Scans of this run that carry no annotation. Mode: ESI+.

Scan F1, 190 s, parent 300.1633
86.075 (67), 105.043 (49), 109.060 (52), 111.026 (50), 112.099 (61), 113.928 (44), 121.049 (60), 126.036 (64), 130.051 (999), 131.053 (101), 132.063 (44), 159.099 (66), 171.104 (52), 179.140 (54), 182.064 (60), 189.068 (61), 203.008 (58), 211.057 (70), 212.907 (106), 215.004 (78), 215.079 (81), 219.912 (63), 220.085 (61), 229.116 (57), 232.921 (89), 233.058 (49), 238.859 (54), 273.132 (52)

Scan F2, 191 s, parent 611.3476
86.077 (117), 102.035 (53), 110.055 (54), 120.066 (63), 129.085 (65), 136.058 (59), 148.044 (45), 169.122 (69), 181.090 (51), 197.118 (235), 209.082 (53), 242.140 (47), 245.104 (999), 246.105 (126), 275.103 (45), 295.181 (63), 296.186 (196), 342.169 (107), 355.151 (51), 395.259 (118), 396.264 (55), 455.264 (171), 456.269 (57), 457.277 (55), 472.291 (131), 492.314 (72), 583.321 (194), 584.325 (93)

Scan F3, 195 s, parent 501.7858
86.078 (411), 119.032 (74), 120.063 (166), 127.070 (95), 136.059 (541), 155.067 (211), 173.081 (84), 185.154 (493), 217.123 (183), 218.121 (74), 229.144 (999), 230.149 (154), 245.115 (167), 246.121 (77), 261.113 (152), 272.725 (87), 280.065 (79), 286.166 (264), 302.158 (95), 303.147 (88), 326.175 (78), 344.159 (83), 358.201 (88), 383.223 (279), 384.230 (98), 399.195 (136), 410.209 (78), 479.270 (84)

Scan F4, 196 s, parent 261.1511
85.020 (52), 86.078 (66), 91.035 (92), 103.036 (81), 105.054 (47), 113.018 (76), 114.074 (148), 120.064 (999), 121.069 (75), 130.047 (42), 132.068 (58), 170.094 (64), 173.894 (39), 188.132 (120), 189.001 (31), 189.132 (38), 216.130 (101), 261.152 (32)

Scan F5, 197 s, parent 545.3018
86.078 (367), 102.039 (183), 116.054 (177), 120.064 (185), 136.057 (154), 155.068 (141), 173.114 (965), 174.123 (161), 200.128 (165), 201.111 (311), 202.110 (139), 209.088 (145), 211.098 (136), 229.143 (999), 230.145 (163), 235.137 (152), 245.123 (284), 261.117 (279), 286.167 (300), 300.180 (503), 301.188 (293), 383.220 (733), 384.231 (139), 385.226 (136), 399.196 (259), 464.264 (165), 475.129 (125), 486.889 (136)

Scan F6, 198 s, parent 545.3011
84.066 (125), 86.077 (217), 87.040 (194), 173.115 (748), 174.121 (185), 201.111 (942), 202.124 (125), 211.130 (130), 217.123 (274), 224.103 (121), 229.144 (999), 245.119 (198), 263.116 (119), 270.073 (116), 281.182 (116), 284.087 (119), 286.177 (155), 300.182 (171), 337.230 (148), 360.183 (258), 371.192 (173), 383.224 (844), 384.231 (148), 415.965 (114), 465.294 (130), 516.281 (141), 525.212 (139), 530.281 (146)

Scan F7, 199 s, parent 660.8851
86.078 (357), 120.064 (190), 129.083 (224), 169.122 (314), 197.118 (248), 199.096 (138), 209.082 (119), 210.085 (136), 227.093 (498), 228.094 (160), 229.108 (288), 245.120 (132), 294.166 (108), 296.185 (333), 298.195 (127), 338.126 (98), 342.177 (113), 344.174 (999), 345.181 (464), 395.259 (267), 396.256 (98), 455.268 (268), 472.296 (135), 485.902 (98), 567.296 (95), 583.324 (726), 584.319 (213), 651.100 (95)

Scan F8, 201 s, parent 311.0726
92.030 (251), 93.041 (54), 108.027 (380), 127.036 (59), 154.046 (72), 155.055 (70), 155.998 (394), 156.063 (999), 157.064 (34), 173.047 (109), 218.010 (63), 230.073 (50), 245.094 (90), 295.100 (76), 311.073 (295)

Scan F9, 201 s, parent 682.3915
143.069 (230), 158.080 (162), 169.122 (249), 183.104 (160), 212.088 (171), 226.108 (190), 228.167 (192), 230.089 (190), 263.129 (625), 298.174 (162), 313.144 (260), 340.149 (203), 357.165 (190), 360.186 (999), 378.223 (179), 395.270 (162), 426.256 (211), 448.047 (162), 484.232 (157), 492.322 (157), 516.304 (187), 596.952 (154), 635.012 (152), 639.377 (187), 653.372 (222), 675.267 (152), 676.593 (181), 680.866 (157)

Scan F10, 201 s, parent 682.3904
101.053 (175), 129.086 (327), 136.060 (165), 169.121 (190), 173.040 (130), 173.113 (212), 197.118 (227), 234.141 (142), 235.142 (142), 263.129 (712), 264.133 (387), 296.182 (152), 324.188 (152), 335.158 (145), 340.153 (207), 353.189 (140), 360.186 (999), 361.186 (167), 453.247 (350), 518.249 (225), 519.279 (152), 537.282 (137), 580.287 (132), 607.239 (157), 630.820 (175), 635.371 (157), 638.353 (187), 653.372 (262)

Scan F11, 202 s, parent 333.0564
86.077 (77), 98.960 (121), 103.034 (87), 108.027 (79), 120.068 (104), 123.026 (77), 127.035 (62), 129.083 (85), 130.047 (415), 131.899 (43), 134.998 (75), 142.017 (70), 143.922 (111), 143.988 (104), 149.043 (92), 153.036 (57), 155.994 (83), 157.045 (64), 183.974 (81), 188.067 (100), 190.019 (85), 245.005 (57), 245.092 (87), 247.161 (89), 250.933 (138), 310.940 (100), 324.173 (79), 333.057 (999)

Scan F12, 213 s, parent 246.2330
88.054 (104), 93.980 (30), 95.030 (20), 96.975 (26), 99.101 (31), 102.070 (101), 102.950 (25), 106.068 (181), 110.054 (30), 121.058 (26), 126.058 (27), 126.075 (20), 151.074 (19), 154.057 (51), 162.905 (29), 185.078 (22), 190.930 (33), 191.046 (31), 200.187 (23), 201.853 (34), 202.207 (41), 214.152 (19), 227.062 (19), 228.223 (199), 229.228 (47), 230.900 (22), 239.945 (36), 246.234 (999)

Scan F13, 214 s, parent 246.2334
84.937 (51), 88.056 (384), 102.073 (79), 106.068 (289), 120.037 (40), 120.067 (98), 120.996 (52), 155.061 (67), 157.075 (54), 159.985 (35), 160.915 (75), 180.919 (36), 184.189 (40), 187.075 (52), 195.008 (51), 196.886 (41), 212.885 (38), 217.120 (40), 218.884 (60), 219.009 (70), 228.221 (159), 229.049 (37), 229.230 (127), 234.925 (36), 246.233 (999)

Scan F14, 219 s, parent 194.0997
84.918 (69), 84.942 (73), 98.042 (90), 100.059 (69), 107.029 (364), 116.910 (80), 120.066 (71), 120.968 (127), 135.029 (999), 136.032 (114), 154.928 (93), 165.124 (93), 178.121 (75), 188.914 (73), 194.102 (73)

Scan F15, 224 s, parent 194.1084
77.018 (98), 79.035 (56), 84.939 (60), 95.008 (65), 95.066 (106), 96.976 (63), 98.041 (118), 101.122 (30), 107.031 (355), 108.979 (62), 109.083 (80), 110.936 (41), 121.059 (53), 122.970 (41), 132.910 (51), 135.028 (999), 136.032 (109), 137.091 (57), 137.949 (33), 138.934 (85), 149.028 (63), 153.124 (130), 158.059 (72), 188.913 (38)

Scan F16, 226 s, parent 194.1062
84.941 (68), 85.930 (50), 97.057 (53), 106.965 (41), 107.032 (648), 120.021 (67), 132.889 (41), 135.030 (999), 135.111 (46), 136.029 (56), 144.913 (56), 150.001 (75), 153.053 (70), 154.062 (110), 163.908 (55), 190.884 (49)

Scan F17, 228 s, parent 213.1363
81.050 (66), 82.988 (68), 84.941 (999), 85.942 (70), 95.045 (86), 97.042 (73), 98.042 (119), 98.957 (152), 112.061 (84), 112.109 (38), 139.116 (59), 140.126 (71), 140.903 (198), 140.954 (62), 146.982 (55), 153.051 (62), 158.920 (59), 176.929 (80), 185.104 (97), 194.939 (60), 195.084 (64), 204.934 (71), 210.093 (59)

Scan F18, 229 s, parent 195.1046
77.013 (90), 86.040 (40), 98.040 (66), 107.031 (759), 108.034 (48), 108.941 (72), 115.907 (84), 120.021 (74), 124.086 (60), 134.908 (80), 135.030 (999), 136.035 (170), 138.037 (70), 138.090 (70), 138.176 (50), 150.104 (106), 152.937 (72), 170.004 (76), 181.865 (116)

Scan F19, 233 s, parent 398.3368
113.055 (112), 121.087 (93), 127.032 (55), 133.954 (110), 140.059 (159), 144.979 (120), 148.004 (101), 178.861 (82), 196.983 (140), 218.935 (101), 219.112 (101), 221.972 (120), 239.947 (79), 241.915 (96), 256.858 (90), 288.189 (131), 352.914 (90), 398.340 (999)

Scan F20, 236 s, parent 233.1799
84.941 (179), 111.028 (96), 119.069 (190), 131.001 (149), 133.050 (74), 133.087 (46), 138.028 (98), 140.902 (149), 145.084 (92), 147.101 (52), 152.887 (94), 160.037 (85), 161.084 (160), 166.109 (79), 168.935 (83), 173.065 (81), 176.927 (122), 186.907 (118), 187.103 (214), 193.916 (61), 194.904 (74), 199.049 (83), 201.035 (44), 202.131 (61), 203.921 (77), 205.988 (81), 217.146 (999), 233.178 (450)

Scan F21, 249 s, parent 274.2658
86.042 (30), 88.057 (230), 99.970 (54), 100.005 (43), 102.074 (28), 106.069 (173), 108.028 (45), 128.874 (27), 140.901 (33), 144.084 (22), 147.028 (32), 156.020 (34), 158.910 (48), 176.926 (24), 202.881 (28), 211.974 (29), 218.853 (22), 222.931 (46), 223.111 (19), 230.238 (70), 234.939 (26), 254.235 (61), 256.254 (254), 257.253 (71), 267.102 (35), 274.266 (999)

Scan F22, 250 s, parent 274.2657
86.038 (6), 88.056 (173), 98.968 (7), 102.074 (64), 106.069 (91), 107.070 (15), 118.069 (5), 162.905 (6), 168.066 (6), 178.926 (6), 212.225 (21), 230.238 (18), 231.240 (6), 256.255 (169), 257.260 (29), 274.266 (999)

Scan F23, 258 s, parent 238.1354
79.033 (68), 123.030 (44), 136.098 (132), 137.101 (59), 138.082 (61), 140.017 (47), 148.065 (194), 163.080 (39), 166.848 (56), 170.004 (38), 178.110 (999), 179.113 (132), 218.114 (58), 230.922 (47)

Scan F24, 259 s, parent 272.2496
76.910 (165), 86.041 (373), 88.056 (522), 91.033 (149), 100.059 (324), 101.065 (136), 106.069 (340), 118.074 (175), 132.915 (201), 146.063 (130), 156.870 (78), 160.914 (140), 164.910 (185), 172.886 (81), 174.134 (110), 192.897 (91), 215.044 (107), 234.936 (136), 245.056 (140), 249.914 (104), 254.239 (753), 255.240 (321), 256.256 (999), 257.267 (104), 270.312 (101), 272.249 (279)

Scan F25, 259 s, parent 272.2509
82.925 (76), 84.940 (79), 86.040 (86), 88.057 (375), 100.056 (355), 101.060 (74), 102.075 (217), 106.068 (523), 118.069 (116), 134.909 (96), 140.051 (96), 158.002 (72), 161.004 (118), 174.087 (118), 178.921 (91), 186.202 (89), 196.932 (79), 200.116 (116), 227.244 (104), 228.052 (109), 230.229 (118), 232.925 (136), 238.092 (84), 254.238 (999), 255.241 (291), 256.253 (461), 268.949 (79), 272.253 (392)

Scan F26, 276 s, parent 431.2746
90.957 (141), 129.092 (70), 131.088 (81), 140.956 (63), 171.048 (58), 171.073 (68), 223.080 (47), 226.949 (59), 235.158 (83), 261.066 (70), 284.105 (56), 292.901 (109), 296.942 (54), 302.829 (53), 312.884 (78), 319.887 (63), 328.887 (46), 333.820 (78), 363.889 (56), 372.139 (56), 374.157 (71), 381.195 (63), 383.149 (54), 406.033 (44), 431.273 (999)

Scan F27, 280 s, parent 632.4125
355.258 (999), 356.261 (280), 373.270 (213), 374.272 (115), 428.268 (42), 431.274 (173), 447.237 (127), 465.250 (230), 466.256 (59), 483.263 (62)

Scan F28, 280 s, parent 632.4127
245.145 (30), 337.248 (41), 355.257 (999), 356.262 (281), 357.264 (50), 373.268 (246), 374.272 (74), 431.274 (165), 432.274 (50), 437.772 (34), 447.240 (169), 448.239 (47), 465.250 (218), 466.256 (53), 483.260 (63)

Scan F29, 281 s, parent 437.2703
178.076 (50), 184.061 (37), 210.123 (38), 213.157 (72), 219.132 (41), 227.134 (36), 245.148 (33), 254.185 (47), 259.167 (42), 274.182 (41), 307.116 (39), 314.213 (41), 355.259 (999), 356.255 (157), 386.132 (70), 389.157 (54), 393.148 (78), 407.169 (79), 408.177 (44), 409.182 (249), 410.183 (144), 427.192 (223), 428.197 (96), 431.283 (46), 433.278 (37), 434.095 (37), 434.287 (209), 435.289 (66)

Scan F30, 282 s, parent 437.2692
79.034 (56), 109.085 (66), 145.086 (123), 155.069 (62), 169.087 (64), 175.135 (56), 194.099 (59), 199.145 (60), 213.147 (101), 233.122 (78), 247.046 (55), 289.110 (70), 312.112 (57), 351.209 (60), 355.257 (999), 356.269 (224), 407.254 (63), 408.160 (69), 409.176 (258), 411.165 (100), 417.115 (76), 426.209 (57), 427.191 (91), 428.196 (70), 429.195 (55), 431.259 (63), 433.278 (60), 434.284 (397)

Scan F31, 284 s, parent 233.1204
79.035 (239), 81.050 (593), 91.036 (165), 95.068 (277), 105.053 (205), 107.068 (370), 131.070 (230), 133.087 (144), 165.061 (174), 169.063 (147), 169.087 (221), 170.064 (298), 175.013 (189), 175.080 (201), 176.062 (230), 177.008 (138), 183.072 (192), 189.065 (133), 191.087 (147), 196.083 (345), 197.093 (266), 199.086 (144), 200.139 (189), 203.088 (295), 206.102 (298), 215.087 (169), 215.108 (169), 224.113 (999)

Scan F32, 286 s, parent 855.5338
136.063 (30), 231.110 (39), 356.253 (53), 373.268 (50), 387.106 (29), 414.304 (32), 429.213 (36), 431.271 (122), 446.255 (36), 447.245 (190), 448.261 (96), 453.247 (42), 465.251 (162), 466.251 (92), 483.271 (36), 488.276 (36), 522.239 (29), 589.226 (32), 609.875 (29), 642.388 (31), 651.388 (46), 651.892 (78), 653.383 (45), 654.788 (43), 660.902 (34), 716.143 (36), 787.405 (39), 855.532 (999)

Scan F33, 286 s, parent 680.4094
191.133 (71), 205.038 (55), 274.065 (58), 337.247 (65), 355.256 (999), 356.263 (488), 357.261 (65), 358.379 (55), 373.271 (765), 374.276 (171), 410.255 (166), 419.252 (66), 419.777 (62), 431.270 (83), 437.273 (116), 447.227 (95), 448.244 (65), 465.254 (214), 466.247 (66), 483.263 (125), 605.409 (80), 614.377 (60), 623.426 (99), 623.898 (59), 632.413 (77), 632.913 (69), 633.406 (70), 642.376 (148)

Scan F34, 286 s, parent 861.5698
107.955 (39), 130.091 (31), 158.956 (31), 171.064 (47), 198.125 (38), 355.259 (115), 373.264 (58), 431.274 (162), 435.237 (44), 449.252 (71), 453.256 (999), 454.258 (340), 471.263 (38), 519.319 (33), 586.173 (40), 589.229 (76), 651.875 (63), 657.399 (33), 689.389 (31), 751.468 (36), 752.521 (36), 753.480 (50), 754.478 (45), 766.297 (36), 775.881 (34), 857.565 (74), 858.552 (50), 861.570 (97)

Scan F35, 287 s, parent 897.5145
90.959 (50), 120.068 (95), 152.040 (50), 155.023 (49), 200.100 (65), 213.096 (49), 228.079 (52), 231.102 (50), 303.131 (53), 320.246 (51), 431.281 (97), 432.273 (49), 453.255 (173), 454.260 (77), 489.231 (999), 490.239 (346), 491.232 (337), 492.234 (124), 496.252 (55), 575.286 (83), 650.860 (49), 660.891 (60), 675.330 (57), 778.808 (52), 857.567 (109), 859.564 (75), 877.503 (86), 897.522 (76)

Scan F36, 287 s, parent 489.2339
80.927 (206), 82.925 (134), 135.100 (79), 176.059 (105), 202.161 (111), 245.085 (71), 245.142 (82), 254.196 (73), 337.250 (93), 355.263 (115), 360.930 (102), 394.184 (74), 402.200 (76), 411.216 (143), 429.231 (326), 431.269 (483), 432.275 (147), 433.233 (141), 447.237 (999), 448.247 (123), 453.259 (410), 454.255 (128), 465.247 (827), 466.257 (73), 469.243 (73), 470.266 (87), 478.183 (74), 483.253 (141)

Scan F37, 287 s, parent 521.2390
87.059 (80), 110.055 (119), 127.007 (87), 187.131 (76), 197.122 (76), 259.032 (64), 281.102 (110), 296.142 (85), 298.945 (71), 329.151 (94), 356.265 (112), 374.844 (101), 431.272 (170), 438.230 (85), 446.444 (50), 446.868 (96), 447.236 (323), 453.253 (999), 454.268 (257), 456.237 (92), 456.747 (110), 457.267 (66), 465.249 (149), 466.247 (57), 466.697 (87), 473.252 (76), 483.253 (89), 494.774 (87)

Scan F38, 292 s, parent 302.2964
88.058 (80), 118.913 (41), 124.961 (74), 130.985 (63), 151.055 (72), 160.955 (62), 194.101 (72), 195.018 (53), 199.055 (96), 200.018 (60), 214.000 (74), 244.989 (60), 258.270 (43), 284.283 (222), 285.295 (65), 302.296 (999)

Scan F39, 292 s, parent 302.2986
79.034 (35), 84.062 (52), 86.937 (29), 88.057 (248), 89.057 (52), 102.073 (70), 106.067 (205), 110.148 (38), 120.066 (36), 141.130 (43), 154.927 (35), 159.097 (33), 165.156 (40), 167.984 (37), 176.924 (45), 178.922 (34), 187.216 (42), 192.930 (46), 194.893 (37), 202.859 (50), 212.986 (36), 215.898 (34), 240.263 (41), 258.273 (29), 263.048 (65), 284.286 (232), 285.289 (28), 302.296 (999)

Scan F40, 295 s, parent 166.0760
84.940 (999), 85.942 (55), 102.032 (191), 103.036 (60), 107.032 (86), 120.063 (371), 124.068 (89), 125.968 (125), 142.005 (107)

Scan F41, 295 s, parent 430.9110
90.959 (999), 145.087 (414), 150.883 (351), 158.950 (929), 177.050 (320), 178.988 (258), 198.130 (258), 263.195 (390), 296.887 (304), 329.018 (265), 351.034 (187), 352.873 (304), 396.224 (320), 406.182 (289), 414.300 (320), 429.255 (406), 429.357 (242)

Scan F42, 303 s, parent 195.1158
79.034 (48), 84.941 (50), 91.033 (92), 93.016 (60), 98.041 (203), 99.970 (58), 107.031 (911), 118.929 (57), 135.029 (999), 136.034 (246), 136.914 (83), 142.944 (57), 160.894 (93), 160.916 (57), 163.024 (67), 179.088 (63)

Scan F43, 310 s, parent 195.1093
77.019 (93), 79.034 (70), 84.940 (72), 91.034 (133), 100.006 (64), 107.033 (439), 134.035 (97), 135.029 (999), 136.034 (91), 144.017 (105), 149.093 (68), 151.103 (105), 152.873 (81), 153.006 (64), 153.127 (66), 154.926 (62), 156.949 (111), 177.994 (54)

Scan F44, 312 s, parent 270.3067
85.082 (50), 102.109 (37), 103.109 (10), 152.973 (9), 163.019 (12), 184.194 (34), 186.209 (227), 187.213 (19), 209.096 (7), 211.096 (7), 218.115 (7), 223.928 (12), 234.080 (8), 238.976 (7), 254.241 (8), 270.307 (999)

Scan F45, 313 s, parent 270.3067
85.081 (32), 102.111 (47), 105.052 (16), 184.194 (52), 186.209 (378), 187.212 (41), 270.306 (999)

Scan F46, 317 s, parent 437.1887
90.955 (67), 134.971 (72), 137.019 (64), 156.949 (38), 188.906 (57), 191.147 (65), 202.055 (85), 207.050 (69), 225.085 (57), 227.990 (54), 236.911 (117), 249.765 (45), 266.894 (51), 272.936 (67), 283.078 (46), 344.839 (78), 347.203 (32), 348.904 (45), 351.110 (35), 375.216 (64), 435.240 (49), 437.191 (999)

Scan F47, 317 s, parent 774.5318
84.025 (73), 86.078 (171), 90.959 (181), 158.073 (75), 261.085 (83), 268.953 (62), 295.941 (73), 301.115 (75), 316.891 (68), 326.885 (85), 353.171 (66), 434.864 (88), 436.809 (62), 437.187 (999), 438.190 (282), 495.852 (92), 499.818 (66), 547.819 (117), 550.823 (71), 570.791 (100), 593.795 (68), 594.835 (66), 603.085 (105), 615.178 (71), 666.952 (68), 687.860 (71), 726.739 (68), 732.287 (73)

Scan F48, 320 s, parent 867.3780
84.061 (45), 90.959 (77), 106.949 (48), 146.999 (51), 181.070 (43), 183.137 (48), 189.079 (45), 216.122 (51), 226.105 (54), 250.166 (60), 262.919 (48), 311.172 (47), 329.137 (63), 381.168 (45), 392.869 (47), 453.166 (999), 453.899 (65), 454.168 (521), 455.166 (176), 457.166 (44), 478.917 (46), 481.162 (52), 532.760 (47), 532.882 (46), 566.942 (48), 605.774 (56), 609.070 (51), 692.406 (44)

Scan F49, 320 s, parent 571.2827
90.955 (83), 174.887 (79), 175.019 (63), 200.940 (95), 232.923 (55), 234.925 (111), 237.044 (75), 256.178 (67), 277.837 (59), 298.886 (51), 298.928 (63), 300.890 (77), 307.930 (120), 332.151 (89), 369.166 (107), 391.004 (63), 400.993 (57), 437.187 (999), 438.201 (367), 439.224 (120), 485.973 (87), 487.926 (53)

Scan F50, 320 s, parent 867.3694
90.958 (89), 142.920 (65), 147.118 (72), 158.950 (122), 200.944 (58), 217.116 (64), 224.096 (58), 228.049 (76), 253.147 (58), 315.134 (61), 379.253 (57), 388.996 (57), 398.925 (65), 410.855 (62), 437.185 (58), 442.868 (61), 453.164 (999), 454.170 (252), 455.156 (109), 455.191 (69), 491.966 (59), 528.983 (61), 576.287 (62), 583.762 (95), 615.835 (71), 616.746 (54), 617.256 (72), 654.854 (54)

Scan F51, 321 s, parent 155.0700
82.045 (243), 84.061 (87), 98.069 (159), 98.969 (116), 125.093 (164), 128.073 (98), 153.123 (999)

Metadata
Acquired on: maXis
Preparation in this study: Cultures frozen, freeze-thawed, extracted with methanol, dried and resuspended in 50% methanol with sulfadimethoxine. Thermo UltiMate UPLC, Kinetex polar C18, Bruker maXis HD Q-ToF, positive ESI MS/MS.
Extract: methanol
Medium: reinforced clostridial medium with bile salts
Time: 72 h anaerobic incubation
Strain: Gardnerella vaginalis JCP8522
Run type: medium control
Method: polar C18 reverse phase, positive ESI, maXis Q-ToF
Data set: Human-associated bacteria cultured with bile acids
